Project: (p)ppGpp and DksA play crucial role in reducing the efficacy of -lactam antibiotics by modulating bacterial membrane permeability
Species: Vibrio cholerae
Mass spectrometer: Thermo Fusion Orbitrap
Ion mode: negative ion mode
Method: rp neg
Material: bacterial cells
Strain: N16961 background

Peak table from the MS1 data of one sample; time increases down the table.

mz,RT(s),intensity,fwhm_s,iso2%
224.9214,244,9.6e3,32,-
127.8701,244,8.4e3,19,-
241.8992,244,7.7e3,23,-
226.9093,244,6.9e3,67,-
327.8594,244,6.4e3,230,-
219.8627,244,6.4e3,23,-
153.8998,244,6.3e3,158,-
304.9140,244,6.1e3,19,-
161.8498,244,5.7e3,16,-
122.8940,244,5.3e3,50,-
258.8191,244,4.8e3,21,-
396.8913,244,4.5e3,21,-
245.8949,244,4.0e3,19,-
228.9635,244,3.8e3,14,-
94.9948,244,3.6e3,19,-
76.0119,244,3.4e3,11,-
297.8618,244,3.0e3,14,-
281.8539,244,2.6e3,16,-
225.8973,246,3.6e4,92,-
267.8481,246,3.0e4,133,-
217.8656,246,2.9e4,21,-
252.9164,246,2.5e4,60,-
275.8799,246,2.2e4,60,-
466.0870,246,1.2e4,5,-
163.9412,246,1.1e4,23,-
256.8933,246,7.5e3,53,-
416.8469,246,6.7e3,28,-
424.8182,246,6.0e3,14,-
164.9474,246,5.8e3,83,-
119.9074,246,5.1e3,200,-
208.9358,246,4.8e3,9,-
173.1183,246,4.7e3,14,-
735.3059,247,2.0e4,5,-
207.9186,247,2.0e4,27,-
146.9233,247,2.0e4,232,-
662.2167,247,1.8e4,11,-
335.8911,247,1.7e4,28,-
502.6317,247,1.1e4,11,-
420.8414,247,7.0e3,23,-
367.9067,247,5.8e3,19,-
100.0038,247,5.6e3,106,-
356.8308,247,4.9e3,14,-
370.8865,247,4.4e3,21,-
85.0293,247,4.4e3,46,-
134.9878,247,3.3e3,12,-
132.8677,249,3.6e4,14,-
303.9137,249,2.5e4,85,-
164.9569,249,1.0e4,195,-
216.0514,249,9.3e3,32,-
163.8468,249,6.4e3,14,-
240.9028,249,5.2e3,12,-
488.8287,249,5.0e3,16,-
292.9090,249,4.6e3,76,-
492.8056,249,4.3e3,7,-
157.8629,249,4.3e3,12,-
456.8788,249,3.4e3,14,-
403.8787,249,3.3e3,21,-
288.9367,249,3.1e3,9,-
121.0293,251,2.2e4,280,-
332.1465,251,1.7e4,7,-
102.9486,251,1.4e4,168,-
288.1567,251,1.3e4,11,-
205.9359,251,1.0e4,35,-
83.0500,251,7.0e3,7,-
269.8451,251,6.5e3,51,-
375.8437,251,6.4e3,18,-
187.8735,251,6.3e3,50,-
365.8837,251,5.7e3,92,-
462.8787,251,5.1e3,21,-
324.8808,251,5.0e3,21,-
446.9060,251,4.9e3,19,-
171.1026,251,4.5e3,51,-
142.9750,251,4.2e3,58,-
182.9000,251,3.8e3,14,-
263.9555,251,3.5e3,18,-
388.8739,251,3.4e3,14,-
560.1452,253,2.6e4,9,-
557.1206,253,1.7e4,7,-
349.0266,253,7.7e3,11,-
463.8959,253,5.4e3,14,-
184.9159,253,5.4e3,186,-
118.9924,253,5.2e3,39,-
237.9078,253,4.8e3,19,-
128.8779,253,4.6e3,51,-
320.9039,253,4.6e3,18,-
520.9102,253,4.4e3,12,-
181.9174,253,4.1e3,16,-
507.8759,253,4.1e3,27,-
320.8645,253,3.9e3,18,-
208.9343,253,3.7e3,55,-
286.0488,253,3.4e3,23,-
379.9313,253,3.0e3,14,-
132.8677,254,3.4e4,64,-
221.8425,254,3.0e4,131,-
462.0671,254,2.6e4,11,-
354.1057,254,2.0e4,14,-
599.6474,254,1.7e4,9,-
90.9931,254,1.5e4,14,-
615.1119,254,1.5e4,7,-
125.8730,254,1.3e4,21,-
136.8630,254,9.5e3,18,-
193.0353,254,5.1e3,74,-
514.8935,254,4.2e3,14,-
617.2258,254,3.6e3,106,-
325.9064,254,3.2e3,25,-
243.8995,256,1.1e4,25,-
400.1112,256,7.8e3,28,-
144.9432,256,6.4e3,73,-
791.2594,256,5.8e3,16,-
417.1014,256,5.7e3,21,-
392.8685,256,4.4e3,19,-
261.8134,256,3.4e3,11,-
343.8672,256,3.0e3,19,-
240.9110,256,2.9e3,12,-
315.8335,258,2.1e4,62,-
248.9220,258,7.3e3,62,-
343.1988,258,6.7e3,9,-
161.8756,258,5.0e3,23,-
216.8803,258,4.5e3,23,-
422.0933,258,4.1e3,19,-
628.6366,260,3.0e4,7,-
614.6377,260,2.4e4,9,-
607.6428,260,2.3e4,7,-
190.0179,260,1.8e4,14,-
442.0526,260,1.8e4,19,-
317.8305,260,1.5e4,12,-
216.8771,260,1.2e4,64,-
634.6153,260,6.9e3,11,-
665.1112,260,5.4e3,7,-
223.9629,260,5.4e3,140,-
253.8270,260,5.2e3,21,-
191.8550,262,1.2e4,32,-
185.8656,262,9.8e3,27,-
159.8785,262,6.2e3,64,-
112.0402,262,4.9e3,28,-
387.1148,262,4.0e3,23,-
158.0457,262,4.0e3,37,-
153.8684,262,3.4e3,18,-
111.0198,263,3.3e4,9,-
419.0158,263,3.3e4,9,-
312.0679,263,1.5e4,12,-
260.0778,263,1.2e4,5,-
373.1729,263,4.7e3,18,-
173.0455,263,4.2e3,23,-
112.0038,263,2.9e3,18,-
228.9603,265,2.2e4,161,-
91.0143,265,1.6e4,21,-
185.1182,265,3.1e3,12,-
310.0021,267,2.0e4,7,-
90.7730,267,7.2e3,25,-
208.9365,267,5.3e3,14,-
285.0005,267,3.9e3,19,-
159.9863,267,2.9e3,16,-
346.1621,269,1.5e4,12,-
125.0355,269,1.5e4,14,-
584.1740,269,1.5e4,11,-
78.9588,269,6.9e3,110,-
155.0348,269,4.0e3,25,-
259.0226,269,4.0e3,46,-
127.0014,269,3.5e3,16,-
135.0311,269,3.2e3,12,-
90.9924,270,1.2e4,18,-
188.9331,270,9.5e3,199,-
323.9004,270,5.0e3,71,-
94.9948,270,4.6e3,32,-
174.8286,270,4.6e3,21,-
584.6755,270,4.5e3,23,-
246.9653,270,3.4e3,9,-
356.9201,270,3.1e3,9,-
111.0450,270,2.9e3,16,-
146.9828,270,2.4e3,18,-
470.5634,272,1.5e4,9,-
114.9897,272,7.4e3,97,-
76.0119,272,4.4e3,16,-
244.9856,272,3.9e3,50,-
262.9119,272,3.4e3,16,-
232.8587,272,2.5e3,14,-
131.0348,274,3.0e4,9,-
409.0063,274,1.8e4,14,-
232.9350,274,4.1e3,62,-
819.0199,274,3.9e3,30,-
233.8612,274,3.9e3,19,-
270.9711,274,3.7e3,11,-
186.8976,274,3.4e3,23,-
222.9495,274,2.8e3,14,-
91.0143,276,1.8e4,19,-
360.1780,276,1.8e4,5,-
243.8995,276,8.2e3,44,-
223.8396,276,7.6e3,62,-
179.0349,276,5.8e3,35,-
388.8914,276,5.1e3,66,-
283.9133,276,3.9e3,16,-
90.9958,277,9.6e3,11,-
231.8713,277,8.1e3,156,-
191.9302,277,4.6e3,27,-
191.0197,277,4.4e3,25,-
442.5546,277,3.9e3,14,-
189.8706,277,3.9e3,28,-
101.9336,277,3.3e3,30,-
617.2226,277,3.2e3,18,-
244.1304,279,1.3e4,11,-
545.1507,279,1.1e4,7,-
421.8837,279,6.6e3,99,-
256.8221,279,5.3e3,55,-
315.1675,279,4.6e3,12,-
258.8190,279,4.4e3,9,-
174.8280,279,4.3e3,25,-
391.8968,279,4.3e3,11,-
227.9668,279,4.0e3,18,-
163.8468,279,3.6e3,21,-
223.0200,279,3.3e3,14,-
113.0003,279,3.2e3,11,-
679.0989,279,2.9e3,9,-
602.6717,281,1.6e4,11,-
439.8885,281,8.5e3,207,-
126.8808,281,7.9e3,55,-
229.9373,281,6.0e3,69,-
444.4673,281,5.9e3,21,-
475.8373,281,5.0e3,16,-
73.0293,281,4.5e3,186,-
145.9416,281,4.1e3,27,-
146.0458,281,3.5e3,35,-
211.9145,281,3.3e3,14,-
95.0249,281,3.1e3,19,-
173.0455,281,3.0e3,9,-
82.9717,283,3.3e4,14,-
325.8623,283,1.5e4,236,-
208.9366,283,7.8e3,18,-
663.2276,283,7.8e3,11,-
221.9029,283,5.6e3,129,-
191.9316,283,5.6e3,32,-
196.9439,283,4.6e3,67,-
179.9811,283,4.4e3,78,-
320.9038,283,4.1e3,18,-
340.8996,283,3.9e3,18,-
240.9029,283,3.6e3,12,-
269.8380,283,3.4e3,27,-
320.8644,283,3.2e3,21,-
146.9440,283,3.1e3,41,-
177.9569,285,1.3e4,243,-
275.9188,285,6.8e3,85,-
149.0242,285,5.6e3,161,-
537.9008,285,4.7e3,27,-
330.1673,285,4.5e3,7,-
193.9520,285,4.2e3,57,-
261.8133,285,3.8e3,28,-
325.9065,285,3.8e3,14,-
286.0488,285,3.7e3,30,-
528.8437,285,3.3e3,16,-
147.9700,285,3.3e3,19,-
148.9389,285,3.3e3,19,-
243.9471,285,3.2e3,16,-
220.1469,285,3.0e3,11,-
131.9442,285,2.9e3,14,-
535.0848,286,2.9e4,18,-
150.9828,286,1.4e4,138,-
327.1176,286,1.0e4,9,-
279.8568,286,7.5e3,83,-
520.9105,286,6.2e3,25,-
137.0355,286,6.2e3,305,-
375.8439,286,4.4e3,58,-
531.8836,286,4.3e3,14,-
330.8994,286,4.1e3,28,-
456.8788,286,3.9e3,73,-
271.8350,286,3.7e3,34,-
388.8741,286,3.3e3,51,-
317.8924,286,3.1e3,14,-
127.0015,286,3.1e3,7,-
136.8630,288,1.1e4,66,-
309.1459,288,4.8e3,7,-
562.0420,288,4.6e3,16,-
173.1183,288,4.0e3,23,-
282.9409,288,3.3e3,19,-
191.9462,290,3.5e4,73,-
90.7736,290,5.6e3,28,-
199.8869,290,5.6e3,190,-
161.8497,290,4.3e3,23,-
85.0293,290,3.9e3,7,-
135.0311,290,3.3e3,12,-
156.0666,290,2.8e3,12,-
194.9243,292,1.1e4,76,-
316.1516,292,1.0e4,7,-
302.1724,292,8.1e3,18,-
91.2349,292,8.1e3,19,-
236.9993,292,2.8e3,16,-
222.9494,293,4.3e3,11,-
217.8502,293,3.6e3,23,-
161.8756,295,4.3e3,35,-
191.0137,295,4.1e3,14,-
377.0054,295,3.6e3,11,-
155.0349,295,3.4e3,18,-
334.8801,295,2.7e3,14,-
164.8360,297,3.0e4,85,-
259.8163,297,2.5e4,39,-
170.8332,297,2.2e4,266,-
730.2444,297,1.7e4,7,-
195.8109,297,1.7e4,9,-
199.8050,297,1.6e4,7,-
168.8362,297,1.6e4,259,-
163.0377,297,1.6e4,7,-
141.8680,297,1.2e4,11,-
197.8522,297,7.9e3,14,-
158.8466,297,7.8e3,21,-
172.8319,297,6.6e3,44,-
143.8650,297,6.0e3,44,-
174.8289,297,5.1e3,35,-
195.8552,297,5.0e3,67,-
258.8191,297,4.9e3,25,-
166.8331,297,4.8e3,21,-
253.8269,297,3.9e3,44,-
150.9986,297,3.5e3,27,-
356.9197,297,2.6e3,14,-
245.1144,299,1.5e4,14,-
167.8366,299,5.0e3,60,-
104.9279,299,3.6e3,14,-
191.0197,299,3.5e3,12,-
488.8286,299,3.4e3,16,-
91.0144,300,1.7e4,18,-
187.0612,300,1.6e4,9,-
231.0446,300,7.5e3,7,-
113.0606,300,7.0e3,126,-
298.1773,300,6.3e3,9,-
176.9604,300,3.8e3,41,-
524.8489,300,2.8e3,14,-
330.1673,302,1.7e4,9,-
262.9119,302,4.1e3,19,-
199.0976,302,3.3e3,23,-
454.0318,304,1.8e4,9,-
324.9428,304,7.1e3,27,-
168.9489,304,5.0e3,25,-
263.9556,304,4.8e3,103,-
145.9416,304,4.2e3,14,-
300.0645,304,3.6e3,16,-
204.9245,304,2.6e3,12,-
758.2391,306,3.2e4,5,-
128.9594,306,2.7e4,305,-
91.0136,306,1.9e4,28,-
90.9938,306,1.3e4,42,-
211.9181,306,9.6e3,142,-
98.0245,306,8.6e3,181,-
909.0707,306,6.5e3,7,-
403.8786,306,4.0e3,46,-
169.0506,306,3.9e3,69,-
285.0008,306,3.7e3,35,-
169.0869,306,3.3e3,16,-
82.9717,308,3.6e4,23,-
460.0702,308,3.4e4,7,-
176.0386,308,3.1e4,7,-
90.9923,308,1.5e4,23,-
528.0572,308,1.3e4,5,-
124.0402,308,4.1e3,41,-
372.9019,308,3.3e3,32,-
739.2775,309,2.7e4,5,-
94.9948,309,4.3e3,59,-
95.0249,309,3.8e3,7,-
102.9334,309,3.0e3,14,-
140.0351,311,3.0e3,18,-
306.9377,313,1.7e4,160,-
307.8907,313,1.1e4,101,-
114.9896,313,7.1e3,14,-
134.9878,313,5.0e3,76,-
159.1025,315,5.6e3,92,-
524.8490,315,4.3e3,16,-
159.9862,315,4.2e3,23,-
307.8960,315,3.5e3,25,-
135.0311,315,3.1e3,21,-
224.9992,315,2.8e3,25,-
82.9717,316,3.5e4,18,-
750.2108,316,2.7e4,7,-
300.1930,316,1.9e4,5,-
772.1927,316,1.1e4,7,-
128.8779,316,5.2e3,43,-
232.9351,316,4.6e3,37,-
150.9986,316,3.8e3,19,-
139.0399,316,3.4e3,16,-
438.8741,316,3.4e3,25,-
920.3752,318,3.1e4,7,-
130.9440,318,2.5e4,85,-
144.0665,318,1.2e4,294,-
208.9365,318,7.5e3,30,-
289.8857,318,6.3e3,218,-
298.1774,318,5.1e3,9,-
101.9408,318,5.1e3,85,-
111.0086,318,4.2e3,50,-
267.0100,318,3.9e3,39,-
244.9855,318,3.8e3,19,-
162.9987,318,3.8e3,18,-
131.9442,318,3.7e3,18,-
112.0402,318,3.6e3,57,-
527.8720,318,3.2e3,9,-
403.5558,320,1.5e4,12,-
196.0107,320,7.1e3,21,-
238.9371,320,5.4e3,227,-
162.9398,320,4.0e3,53,-
126.9791,320,3.4e3,12,-
297.9007,320,3.0e3,21,-
192.9288,322,2.2e4,44,-
88.0038,322,1.2e4,475,-
330.2036,322,7.8e3,12,-
361.8724,322,5.8e3,37,-
